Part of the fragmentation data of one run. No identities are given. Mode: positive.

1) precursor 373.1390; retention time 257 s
106.0660 386
114.0339 130
115.0185 145
127.0424 149
159.0898 107
160.0427 999
161.0901 117
161.1322 126
162.0294 130
191.1396 104
195.1500 107
201.0683 145
203.1832 114
218.0311 158
233.1112 117
235.1078 111
259.1050 104
333.0881 414
350.1166 120
351.1262 107
364.1458 111
371.1795 174

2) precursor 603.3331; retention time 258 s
144.0793 248
148.0053 120
157.0976 244
161.1093 187
183.1499 572
184.1528 128
205.0989 87
211.1446 379
213.1153 70
233.0991 133
274.0936 63
274.1951 226
293.1273 70
330.1519 128
371.2387 289
443.2341 109
445.2518 67
465.2690 89
501.2914 74
509.1842 78
539.2783 65
603.3334 999

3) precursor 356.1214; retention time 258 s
87.0261 57
106.0650 200
114.0370 255
118.0647 44
142.0329 45
146.0593 57
160.0431 999
161.0465 54
162.0382 59
173.0707 58
174.0551 41
324.1410 80
333.0910 135

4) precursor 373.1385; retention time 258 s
79.0527 91
87.0211 88
99.0082 85
105.0395 85
106.0678 85
121.1008 85
123.1214 103
128.1362 85
130.0880 115
160.0448 999
161.0422 197
164.0694 91
189.1390 97
208.1092 97
237.1213 173
283.8167 106
307.1087 103
317.1166 151
356.1962 103
358.1740 91
371.1458 97
371.1795 121

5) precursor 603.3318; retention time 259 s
116.0749 165
125.0739 198
144.0809 608
160.0514 240
183.1477 707
194.0825 170
205.1031 335
218.1040 155
233.0896 330
239.7695 155
268.0996 179
274.2042 288
301.1661 160
330.1561 339
333.0620 160
371.0240 170
371.2430 490
393.1383 179
416.2351 189
486.2479 198
532.1600 160
603.3252 999

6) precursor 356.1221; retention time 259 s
87.0256 90
106.0643 352
114.0366 271
115.0236 40
115.0394 70
118.0655 98
142.0327 47
145.0766 74
146.0628 79
160.0423 999
161.0450 124
163.0876 81
173.0722 46
174.0569 95
189.0728 46
201.0670 74
251.1066 45
307.1109 59
324.1336 42
333.0897 182

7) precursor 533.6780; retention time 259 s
106.0663 117
114.0392 76
150.0565 54
160.0430 999
161.0457 87
173.0704 43
174.0574 78
191.0822 72
204.0878 77
213.0645 41
279.1164 40
307.1068 40
324.1407 125
333.0905 218
408.2735 41
432.1623 62
432.6629 53
511.6840 329
512.1859 96
512.6866 78

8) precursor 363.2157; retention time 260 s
86.0963 130
96.0471 172
105.0132 134
106.0646 134
111.0448 143
122.0725 151
123.0758 239
160.0381 348
163.1120 243
176.0778 134
248.2289 134
270.1984 168
282.1018 134
308.1799 151
309.1472 222
309.2049 155
310.1914 273
337.6551 134
345.2048 336
361.1562 134
361.2048 365
363.2157 999

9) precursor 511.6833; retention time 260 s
106.0661 110
114.0344 100
116.0713 68
119.0921 67
126.0198 78
157.1009 67
160.0422 999
161.0445 119
179.0834 67
195.1339 68
201.0697 138
257.1524 83
259.0703 151
297.2264 76
324.1354 172
333.0953 151
333.2073 76
334.1020 98
432.1667 159
460.2472 130
509.2484 133
511.6813 350

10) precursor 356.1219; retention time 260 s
87.0266 88
106.0632 313
114.0371 423
115.0240 49
115.0378 45
116.0332 43
128.0578 42
146.0628 62
160.0433 999
161.0468 48
163.0889 47
173.0788 62
174.0538 70
191.0865 95
201.0678 66
259.0746 76
306.1120 45
307.1112 79
324.1330 69
333.0898 97

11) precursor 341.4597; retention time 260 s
76.9283 108
95.0848 71
106.0675 121
114.0374 406
115.0429 82
128.0518 186
134.0611 88
142.0386 78
142.0650 69
148.0775 80
160.0429 999
162.0401 270
169.0920 69
174.0548 214
191.0874 110
194.0989 91
213.0593 110
233.1114 104
235.1535 91
261.1024 76
324.1359 259
333.0941 134

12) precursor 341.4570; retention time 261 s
106.0642 276
107.0676 54
114.0372 232
115.0380 44
118.0669 53
128.0567 54
146.0627 42
160.0425 999
162.0408 53
174.0622 73
175.0857 44
185.0737 64
201.0648 83
211.1104 46
213.0643 53
215.0832 45
324.1343 118
333.0978 76

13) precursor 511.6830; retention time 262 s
106.0654 134
114.0385 86
151.1169 43
160.0421 999
161.0468 55
173.0704 63
174.0585 110
175.0882 96
191.0835 93
201.0645 92
213.0703 89
241.0608 74
259.0701 107
307.1122 89
324.1374 124
333.0909 163
333.2449 55
335.2412 76
432.1605 125
432.6590 59
478.2612 115
511.6842 319

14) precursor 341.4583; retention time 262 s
87.0273 63
106.0651 330
114.0366 229
133.0304 45
160.0423 999
161.0452 80
162.0414 78
173.0699 59
174.0610 74
175.0889 56
191.0850 62
217.0627 55
279.1101 77
287.0863 50
307.1083 47
324.1349 165
333.0901 88
334.0942 47

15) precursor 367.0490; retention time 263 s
147.0442 303
148.0475 83
167.0329 471
168.0353 81
226.9986 45
287.0925 912
288.0959 112
348.1740 41
365.1984 76
367.0485 999

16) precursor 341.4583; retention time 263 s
106.0646 238
114.0375 203
128.0534 71
157.0789 57
160.0430 999
161.0456 81
162.0369 60
173.0714 54
174.0587 100
175.0858 44
191.0811 59
201.0673 78
279.1178 47
307.1114 61
324.1353 110
333.0919 48

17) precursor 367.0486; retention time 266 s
147.0451 144
167.0343 386
287.0901 810
288.0961 99
348.1829 98
365.2070 48
367.0477 999

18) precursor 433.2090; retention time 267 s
106.0645 224
126.0217 999
157.1010 147
160.0422 908
161.1371 153
164.0695 214
173.0686 140
174.0572 339
185.1313 186
192.0699 188
201.0698 147
209.0885 132
307.1122 246
311.2216 145
319.2368 140
324.1369 865
333.0883 160
337.2541 358
338.2571 170
355.2668 287
368.1267 611
369.1335 196

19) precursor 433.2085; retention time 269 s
106.0658 225
126.0215 999
131.0852 179
159.1191 187
160.0426 609
174.0552 235
175.0884 200
187.0823 144
191.0791 181
208.0629 171
209.0947 203
214.1687 135
259.0815 127
307.1158 290
320.2442 181
324.1367 761
333.0908 157
337.2623 206
368.1283 422
397.3096 135
398.2298 146
424.7370 171

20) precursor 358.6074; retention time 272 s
87.0256 184
105.0354 114
106.0663 245
107.0660 104
114.0365 310
128.0539 233
135.1165 90
160.0420 999
161.0468 119
175.0754 90
179.1089 158
191.0843 126
234.0269 95
255.1227 90
279.1212 87
280.1300 131
293.1518 80
295.1032 211
303.0922 175
307.1104 124
324.1354 221
339.2828 124

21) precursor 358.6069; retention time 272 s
105.0375 54
106.0654 154
114.0380 207
128.0518 73
137.1323 42
160.0428 999
161.0420 83
162.0378 58
174.0615 50
181.1345 45
191.0852 78
209.0919 56
307.1113 63
324.1365 150
325.1382 72
333.0859 71
339.2177 66
349.0858 171
351.0963 41

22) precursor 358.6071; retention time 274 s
105.0327 105
106.0610 55
114.0368 66
115.0219 46
126.0211 77
160.0426 999
162.0388 44
174.0563 122
179.1076 53
184.2090 85
192.0688 56
206.0122 58
209.0839 55
281.1196 47
295.1103 129
303.0726 57
307.1119 64
323.2122 51
324.1267 111
324.2102 48
333.0938 86
349.0795 51

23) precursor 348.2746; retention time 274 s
100.0763 113
117.0401 86
128.0464 113
151.1492 98
155.0175 129
160.0437 281
171.1162 101
198.0303 113
221.1091 90
223.1175 98
231.1636 125
235.1885 105
276.2349 109
295.1877 144
314.1149 140
314.1788 156
326.2184 117
327.6638 140
328.1517 289
329.1701 160
330.2673 101
348.2723 999

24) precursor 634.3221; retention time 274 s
160.0423 63
191.0843 77
230.2111 63
281.1316 74
283.1981 98
333.0901 72
377.2841 72
491.2512 81
492.2654 72
500.2080 106
502.2251 86
502.2974 327
503.3172 77
504.3225 281
520.2943 113
521.3161 69
522.3239 139
536.2393 538
537.2561 104
538.3105 139
591.5909 88
634.3265 999

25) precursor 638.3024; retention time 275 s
126.0186 137
145.1016 159
157.1020 144
250.1170 139
251.1813 184
253.1965 152
322.2474 142
377.2889 179
379.3006 229
502.2941 656
503.3057 132
504.3095 999
505.3160 176
520.3091 159
522.3123 363
523.3339 164
537.2354 345
538.3206 383
539.3184 191
540.3317 196
635.3208 490
636.3184 137

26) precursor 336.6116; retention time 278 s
105.0339 253
111.0277 128
116.0732 108
128.0487 111
149.1294 101
160.0437 999
161.0415 128
162.0364 108
174.0576 327
175.0841 169
176.0530 182
177.0866 122
189.0681 162
191.0921 199
205.0107 108
230.0885 108
279.1218 162
287.0930 108
289.1770 118
307.1140 169
324.1343 344
326.1330 213

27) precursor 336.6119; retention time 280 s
105.0346 213
106.0646 150
114.0372 90
160.0432 999
174.0570 79
175.0882 44
189.0680 55
191.0847 54
289.2152 44
299.2343 45
303.0803 57
307.1067 92
321.0970 40
324.1382 335
325.1357 102

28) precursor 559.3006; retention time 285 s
133.1029 43
142.0889 32
148.0044 310
160.0380 32
279.1805 30
290.2006 48
301.2163 56
374.2330 44
375.2078 50
376.2187 36
398.1972 86
430.2255 54
482.3503 34
500.2250 132
501.2274 66
534.2151 40
539.3046 44
556.2534 43
556.3387 36
557.2571 47
557.3022 32
559.2972 999

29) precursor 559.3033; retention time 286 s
86.0940 66
148.0027 123
189.1182 57
220.0394 43
231.1743 45
237.1585 70
257.0852 43
272.2038 46
290.2076 72
291.2258 54
334.2291 46
375.2122 49
430.2290 81
431.1726 46
432.2873 51
458.3653 55
500.2402 115
522.3149 82
542.3627 49
543.2681 45
557.2745 126
559.3030 999

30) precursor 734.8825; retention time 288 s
86.0973 196
135.1236 84
191.1180 86
196.1446 96
214.1565 144
229.1191 89
229.1572 479
230.1582 84
257.1656 84
276.0706 89
335.2092 117
341.2189 185
454.3007 139
455.2223 91
457.1195 91
518.3016 91
540.2098 81
617.3443 101
644.3094 79
653.2923 86
703.2567 89
734.8828 999

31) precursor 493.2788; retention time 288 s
127.1121 203
133.0311 171
133.1024 179
147.1166 187
161.1323 207
175.1405 223
185.1672 199
229.1567 310
271.2110 211
281.2257 243
299.2408 999
317.2519 350
335.2604 283
366.1318 183
379.3054 211
380.2992 171
381.1556 191
392.1981 163
397.3022 179
398.3201 211
402.6788 223
412.6761 203

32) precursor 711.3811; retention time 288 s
86.0949 124
159.1193 103
184.0674 124
202.0827 106
233.1035 148
243.1334 303
244.1668 454
247.1435 173
248.0936 115
253.1955 103
261.1590 154
301.1534 166
333.0893 160
352.2500 106
353.2000 121
374.1674 221
375.2054 285
376.2010 103
487.2410 185
536.2748 173
635.3170 139
711.3820 999

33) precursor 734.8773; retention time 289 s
101.0732 211
120.0770 141
136.0771 145
167.0704 131
169.1090 169
177.1320 169
185.1667 502
229.1492 394
249.1216 188
261.1442 150
304.0818 164
414.2455 178
549.0661 145
572.2582 235
611.3345 160
617.3806 145
619.3379 136
619.7873 136
628.7885 216
629.8088 183
732.6789 150
734.8870 999

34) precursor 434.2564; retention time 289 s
126.0227 741
139.1109 302
147.1181 258
158.0273 195
201.0645 234
217.1049 190
230.1199 341
277.2149 302
295.2227 794
296.2192 229
297.2448 268
368.1144 219
381.3182 366
399.3233 322
404.2582 185
416.2454 999
417.2469 210
424.2033 268
432.1971 210
432.2324 327
432.2531 292
434.2543 784

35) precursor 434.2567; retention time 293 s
149.1343 98
159.1162 142
195.1405 296
213.1261 100
213.1512 139
227.1809 102
277.1965 104
277.2141 114
295.2305 456
313.2364 146
321.2584 100
324.1388 137
398.2274 114
399.3134 166
413.3033 316
414.3097 173
416.2406 148
417.3329 281
424.1891 114
432.2416 225
432.3214 250
434.2614 999

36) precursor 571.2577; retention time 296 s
148.0673 68
150.0549 145
171.1167 91
202.0286 66
255.1667 62
263.1165 66
273.0786 105
304.1021 64
381.2014 68
392.2827 85
437.2644 91
442.2429 83
444.8253 62
445.1615 70
471.3083 743
472.3030 234
473.3094 141
475.1232 118
528.2444 70
553.2452 106
569.2354 68
571.2611 999

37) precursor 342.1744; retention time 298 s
85.1010 174
107.0497 184
122.0263 169
133.0645 195
138.0597 164
143.0880 261
155.0164 405
174.1386 174
203.0968 174
221.1562 210
222.1848 184
235.1142 174
240.1977 271
242.0757 190
253.1237 333
254.1302 261
258.1507 169
282.1503 230
283.1552 184
298.1808 318
325.1675 359
342.1749 999

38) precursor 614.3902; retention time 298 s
86.0972 109
137.0810 48
183.1509 116
217.1346 138
245.1306 155
253.2011 54
257.1873 863
258.1893 156
340.1993 59
358.2131 111
395.2528 50
480.2791 67
484.2496 68
498.2987 61
502.2568 42
520.2599 131
538.2787 66
571.2468 90
590.2818 44
609.9262 47
612.3453 58
614.3908 999

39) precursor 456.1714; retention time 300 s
114.0368 134
116.0393 140
160.0396 162
164.0397 134
225.0813 174
229.0784 177
269.1066 195
285.1020 223
287.1123 275
333.0972 199
333.1737 458
335.2075 186
349.0735 177
351.1848 825
352.1904 412
353.1938 195
369.1935 483
433.1599 999
434.1654 247
451.1694 822
453.2607 174
454.2249 162

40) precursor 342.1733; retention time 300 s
118.0860 265
133.0644 180
139.1349 235
156.1561 289
157.0983 331
163.0796 229
181.0231 211
198.0283 331
207.1193 175
221.1535 343
235.1161 307
237.1329 421
254.1271 295
258.1524 205
270.1854 247
301.6764 193
315.1287 193
325.1623 271
326.1662 427
327.1671 187
340.2397 187
342.1761 999

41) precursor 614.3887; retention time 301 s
120.0825 105
133.1028 59
160.1327 120
217.1327 162
245.1319 256
246.1316 56
257.1859 821
258.1884 78
294.9822 44
305.8423 45
333.0168 44
386.1718 46
491.5439 44
513.7222 55
520.2622 82
521.3599 41
572.2661 51
587.9535 41
589.2740 66
598.2386 45
612.3614 48
614.3879 999

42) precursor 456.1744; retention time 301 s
121.0281 134
160.0399 468
165.0740 180
212.0910 120
213.0752 160
213.1604 154
217.0731 217
229.0768 374
251.1105 177
257.1099 230
269.1082 184
275.1903 124
285.1001 311
287.1184 254
333.1786 334
335.1924 130
351.1846 999
369.1906 538
433.1554 825
451.1659 598
452.1642 150
454.3105 127

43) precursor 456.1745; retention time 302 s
160.0434 640
230.0781 160
247.0810 316
261.0970 152
268.0892 144
275.0986 148
287.1118 258
331.6729 160
333.1729 636
345.2078 160
351.1840 999
352.1899 164
353.2054 199
365.0197 183
369.2022 410
433.1599 695
434.1619 199
439.2778 140
451.1714 804
452.1862 148
454.2235 300
454.3000 211

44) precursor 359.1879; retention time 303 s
82.0771 139
121.0986 156
130.1676 148
147.1125 122
149.1280 152
151.1124 118
160.0418 194
195.1413 118
217.0929 118
229.2051 156
241.1971 135
277.2198 645
280.1306 122
309.6959 156
324.0883 118
340.3013 118
341.2462 409
348.6706 143
350.1520 143
353.8633 253
357.2779 131
359.1858 999

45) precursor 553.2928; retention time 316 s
109.1027 17
122.0231 20
129.0710 23
130.0823 37
131.0815 17
144.1030 46
148.0927 21
159.1146 19
161.1329 17
201.1657 23
242.1395 19
274.1098 19
287.0907 26
331.1904 26
357.2642 21
358.2854 20
392.2729 26
438.5270 18
491.5319 17
503.3039 23
551.2252 42
553.2935 999

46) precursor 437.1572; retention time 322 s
91.0527 253
105.0721 189
106.0639 249
142.0808 209
160.0419 999
163.0836 184
168.0594 174
175.1062 179
191.0839 229
195.0717 164
196.1438 174
198.0872 169
207.0737 194
213.0676 204
287.1247 169
333.0918 278
334.0957 179
381.1703 169
435.1685 278
435.2300 234
435.2716 239
437.1515 199

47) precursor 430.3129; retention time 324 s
85.0280 94
105.0331 62
107.0855 77
119.0871 58
121.0991 70
129.0998 67
133.1004 50
144.1029 62
147.0132 60
147.1195 55
155.0842 65
159.1164 69
160.0433 55
191.1779 58
206.1046 98
271.2116 65
292.1892 51
353.2304 79
413.1573 55
428.2139 110
428.3002 338
430.3145 999

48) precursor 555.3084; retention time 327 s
105.0674 33
122.0258 23
130.0491 123
144.1019 58
154.0817 39
161.1311 33
164.0372 25
189.1684 62
190.1705 27
222.1122 28
226.1050 24
306.1437 26
333.2043 66
427.2722 27
502.2964 32
531.6841 26
534.2144 46
536.2359 29
539.2759 29
552.2551 26
553.3334 52
555.3070 999

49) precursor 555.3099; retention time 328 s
81.0723 34
85.0282 55
118.0309 32
130.0496 65
131.0064 34
144.1028 38
148.0430 29
160.0428 46
164.0392 47
189.1647 93
217.1622 34
288.1039 43
333.2039 63
333.2431 27
336.2398 29
392.2893 28
426.2665 27
494.2167 45
538.3206 30
552.3242 55
553.2954 54
555.3060 999

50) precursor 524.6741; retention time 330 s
106.0635 75
114.0378 97
122.0278 56
157.0799 41
160.0432 999
161.0472 88
173.0719 68
213.0665 55
259.0708 93
333.0923 174
506.3299 127
524.6709 271

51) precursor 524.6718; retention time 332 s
106.0653 137
114.0368 84
160.0427 999
161.0469 73
173.0699 80
201.0668 74
217.0642 53
259.0725 89
333.0901 230
506.3334 45
524.6722 356

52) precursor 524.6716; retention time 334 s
106.0638 71
114.0374 90
146.0573 48
160.0429 999
161.0442 81
162.0408 45
173.0703 42
174.0541 41
201.0643 106
208.1083 69
213.0670 66
217.0560 42
259.0699 137
333.0915 314
522.3281 51
524.6751 326

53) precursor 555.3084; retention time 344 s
85.0262 69
97.1023 40
105.0679 52
119.0865 50
122.0271 94
130.0846 113
144.1022 72
160.0414 53
179.8097 41
197.1307 41
285.0754 62
295.2248 44
304.1768 44
309.2111 49
455.3123 955
456.3102 446
471.3125 82
537.2883 64
538.2316 40
553.2819 38
555.3110 999

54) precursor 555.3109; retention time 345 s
107.0863 65
129.0683 44
142.0760 42
144.1022 87
156.0653 65
189.1666 46
228.7894 43
274.1082 46
307.2706 45
333.2062 69
414.2459 43
433.2079 43
455.3118 996
456.3142 227
473.3240 76
502.3174 40
553.1894 57
555.3068 999

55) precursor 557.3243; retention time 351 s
160.0412 112
164.0365 144
184.0716 210
201.1709 109
225.0403 102
282.8319 102
292.1688 144
323.1645 112
340.1231 140
432.9377 105
435.2550 112
444.9087 112
456.3193 214
457.3098 126
460.7496 133
502.5995 147
512.2267 196
525.3530 116
545.7943 116
554.2448 284
555.3085 505
557.3248 999

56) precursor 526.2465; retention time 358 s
119.0827 40
126.0212 136
154.0630 103
191.1435 40
197.0817 999
198.0827 84
203.1081 65
221.1129 51
231.1098 59
237.1133 93
276.1230 61
288.1267 52
401.2393 50
526.2460 332

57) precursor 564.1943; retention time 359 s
99.0813 107
109.0644 95
160.0413 98
164.0810 95
169.1039 125
191.0423 92
234.0154 122
237.0894 98
238.1278 95
255.0019 101
295.0198 98
332.0798 273
333.0822 119
450.1657 104
456.1879 89
463.1126 101
486.2264 89
543.2679 110
561.2286 208
561.2894 95
562.1739 116
564.1892 999

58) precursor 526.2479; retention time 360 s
95.0899 44
123.1144 58
131.0877 45
151.0791 57
151.1123 58
182.0548 43
197.0822 999
198.0841 58
237.1138 128
263.1234 53
276.1303 109
303.1539 40
316.1532 50
383.2215 63
401.2353 55
508.2400 114
526.2438 350

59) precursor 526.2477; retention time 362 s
97.1007 65
105.0682 63
123.1210 85
143.0873 58
160.0462 98
185.0991 83
197.0808 999
198.0819 110
199.0889 85
203.1067 82
213.0663 67
218.0948 63
222.0768 60
223.1027 78
237.1116 82
252.1477 65
276.1242 73
297.1513 60
401.2311 72
507.3411 78
524.2811 68
526.2537 222

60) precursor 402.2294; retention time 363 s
81.0685 132
95.0361 115
113.1029 119
121.1005 157
126.0250 136
131.0019 111
131.0852 119
145.1039 191
149.1320 132
179.1010 170
217.1732 145
229.1373 166
275.2037 136
277.2198 893
316.1221 174
318.1547 128
326.2688 115
344.6696 153
357.7076 115
389.0490 119
399.6917 170
402.2247 999

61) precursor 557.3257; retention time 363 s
85.0254 66
121.1066 35
122.0254 45
130.0858 104
144.0999 51
156.0698 39
215.1752 48
230.1067 36
234.0897 36
247.2428 40
288.1034 61
324.1285 37
335.2199 61
375.8092 39
391.3595 36
424.2473 36
431.2965 56
522.1961 40
536.2365 42
555.2617 43
555.2941 36
557.3261 999

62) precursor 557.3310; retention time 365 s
86.0967 896
111.1135 551
113.1034 706
142.9394 655
181.0569 551
185.0968 810
201.1678 603
237.1328 586
243.2173 568
308.1863 517
335.2206 999
339.0821 655
441.3440 603
477.1783 706
493.2076 689
514.1898 775
516.0671 551
531.4436 568
535.6078 517
536.2294 534
539.2686 568
546.0742 603

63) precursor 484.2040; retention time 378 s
92.0907 82
151.0809 89
180.0317 99
205.0783 82
229.2060 101
279.0640 183
281.1733 80
296.2188 85
315.1538 92
362.0926 89
379.1160 131
379.2123 163
397.2204 261
461.1866 999
462.1982 176
464.2858 243
465.1944 119
477.2343 82
479.2093 254
482.2661 192
482.3438 332
484.2094 151

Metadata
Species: Mus musculus
Instrument: maXis
Preparation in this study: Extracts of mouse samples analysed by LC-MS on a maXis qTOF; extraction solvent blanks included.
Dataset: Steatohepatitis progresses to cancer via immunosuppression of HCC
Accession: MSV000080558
